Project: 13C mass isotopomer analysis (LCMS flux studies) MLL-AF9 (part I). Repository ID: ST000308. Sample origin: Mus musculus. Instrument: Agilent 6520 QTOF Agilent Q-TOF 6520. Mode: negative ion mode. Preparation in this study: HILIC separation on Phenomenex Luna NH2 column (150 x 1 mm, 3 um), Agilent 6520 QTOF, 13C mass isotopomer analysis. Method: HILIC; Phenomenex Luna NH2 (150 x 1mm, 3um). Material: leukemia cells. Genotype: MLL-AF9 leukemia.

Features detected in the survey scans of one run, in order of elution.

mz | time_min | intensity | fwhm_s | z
821.375 | 16.22 | 2.8e3 | 7 | 1
421.104 | 16.22 | 1.9e3 | 5 | -
617.247 | 16.22 | 1.5e3 | 18 | -
554.122 | 16.22 | 1.5e3 | 10 | -
458.213 | 16.22 | 1.5e3 | 7 | -
1157.478 | 16.23 | 3.3e3 | 7 | 1
619.256 | 16.23 | 2.7e3 | 7 | 1
476.073 | 16.23 | 1.9e3 | 5 | -
560.258 | 16.23 | 1.4e3 | 9 | -
286.911 | 16.23 | 1.4e3 | 9 | -
324.943 | 16.25 | 4.8e3 | 6 | -
338.988 | 16.25 | 1.7e3 | 8 | -
578.233 | 16.27 | 2.8e3 | 8 | 2
291.078 | 16.27 | 2.3e3 | 12 | -
246.965 | 16.28 | 2.6e3 | 12 | -
228.956 | 16.28 | 1.4e3 | 13 | -
263.003 | 16.30 | 5.3e3 | 14 | 1
326.933 | 16.30 | 4.4e3 | 11 | -
246.969 | 16.30 | 3.1e3 | 9 | -
338.886 | 16.30 | 2.9e3 | 11 | 1
386.900 | 16.30 | 2.6e3 | 10 | -
78.959 | 16.30 | 2.3e3 | 21 | -
278.921 | 16.30 | 1.3e3 | 33 | -
308.921 | 16.32 | 1.8e3 | 13 | -
253.923 | 16.32 | 1.5e3 | 11 | -
635.248 | 16.32 | 1.3e3 | 7 | -
984.439 | 16.33 | 1.6e3 | 10 | 1
235.911 | 16.35 | 3.3e3 | 11 | -
372.853 | 16.35 | 2.9e3 | 11 | 1
454.814 | 16.35 | 2.7e3 | 10 | -
514.781 | 16.35 | 2.0e3 | 11 | -
298.866 | 16.35 | 1.7e3 | 10 | -
512.789 | 16.35 | 1.5e3 | 11 | -
494.783 | 16.35 | 1.5e3 | 10 | -
408.877 | 16.35 | 1.4e3 | 10 | -
237.900 | 16.35 | 1.3e3 | 11 | -
356.838 | 16.37 | 6.1e3 | 9 | -
294.878 | 16.37 | 5.8e3 | 12 | 1
330.897 | 16.37 | 5.3e3 | 10 | -
392.856 | 16.37 | 3.4e3 | 12 | -
390.866 | 16.37 | 3.3e3 | 11 | 1
315.879 | 16.37 | 3.1e3 | 10 | -
316.877 | 16.37 | 3.0e3 | 9 | -
428.850 | 16.37 | 2.2e3 | 15 | -
250.859 | 16.37 | 1.6e3 | 18 | -
196.899 | 16.37 | 1.6e3 | 11 | -
311.167 | 16.37 | 1.4e3 | 20 | -
206.868 | 16.37 | 1.4e3 | 32 | -
278.858 | 16.37 | 1.3e3 | 8 | -
358.882 | 16.37 | 1.2e3 | 13 | -
394.845 | 16.38 | 6.2e3 | 10 | -
175.945 | 16.38 | 2.5e3 | 20 | -
559.064 | 16.38 | 2.2e3 | 26 | 1
617.239 | 16.38 | 1.7e3 | 133 | -
452.822 | 16.38 | 1.3e3 | 11 | -
214.899 | 16.38 | 1.2e3 | 12 | -
156.933 | 16.40 | 4.7e3 | 18 | -
297.867 | 16.40 | 1.9e3 | 9 | -
336.887 | 16.40 | 1.8e3 | 6 | -
450.832 | 16.40 | 1.6e3 | 14 | -
274.873 | 16.40 | 1.3e3 | 10 | -
194.905 | 16.42 | 3.9e3 | 11 | -
678.239 | 16.42 | 1.5e3 | 27 | -
178.883 | 16.42 | 1.4e3 | 11 | -
132.895 | 16.42 | 1.4e3 | 14 | -
198.916 | 16.43 | 3.9e3 | 18 | -
135.893 | 16.43 | 3.1e3 | 16 | -
137.890 | 16.43 | 1.4e3 | 8 | -
158.925 | 16.43 | 1.4e3 | 11 | -
291.029 | 16.45 | 1.8e3 | 24 | -
713.337 | 16.48 | 1.9e3 | 6 | -
286.910 | 16.48 | 1.6e3 | 16 | -
713.204 | 16.48 | 1.4e3 | 5 | -
832.067 | 16.50 | 5.0e3 | 7 | 3
826.739 | 16.50 | 4.0e3 | 8 | -
825.741 | 16.50 | 3.8e3 | 8 | -
708.061 | 16.50 | 3.3e3 | 6 | -
831.901 | 16.50 | 3.1e3 | 12 | 3
995.885 | 16.50 | 2.4e3 | 10 | -
708.206 | 16.50 | 2.2e3 | 10 | -
996.287 | 16.50 | 2.0e3 | 8 | -
707.777 | 16.50 | 2.0e3 | 7 | -
170.896 | 16.50 | 1.9e3 | 20 | -
999.677 | 16.50 | 1.7e3 | 9 | -
831.737 | 16.50 | 1.7e3 | 7 | -
708.338 | 16.50 | 1.6e3 | 10 | -
999.279 | 16.52 | 3.2e3 | 9 | -
999.076 | 16.52 | 3.0e3 | 10 | 1
999.479 | 16.52 | 2.6e3 | 9 | -
998.880 | 16.52 | 2.5e3 | 10 | -
707.919 | 16.52 | 2.3e3 | 7 | -
995.689 | 16.52 | 2.2e3 | 7 | 1
249.030 | 16.53 | 2.5e3 | 8 | -
998.681 | 16.53 | 1.3e3 | 9 | -
784.719 | 16.55 | 1.5e3 | 8 | 3
996.479 | 16.55 | 1.5e3 | 11 | -
338.890 | 16.58 | 1.7e3 | 20 | -
405.154 | 16.60 | 1.5e3 | 67 | -
291.081 | 16.62 | 2.2e3 | 15 | -
170.898 | 16.62 | 1.6e3 | 6 | -
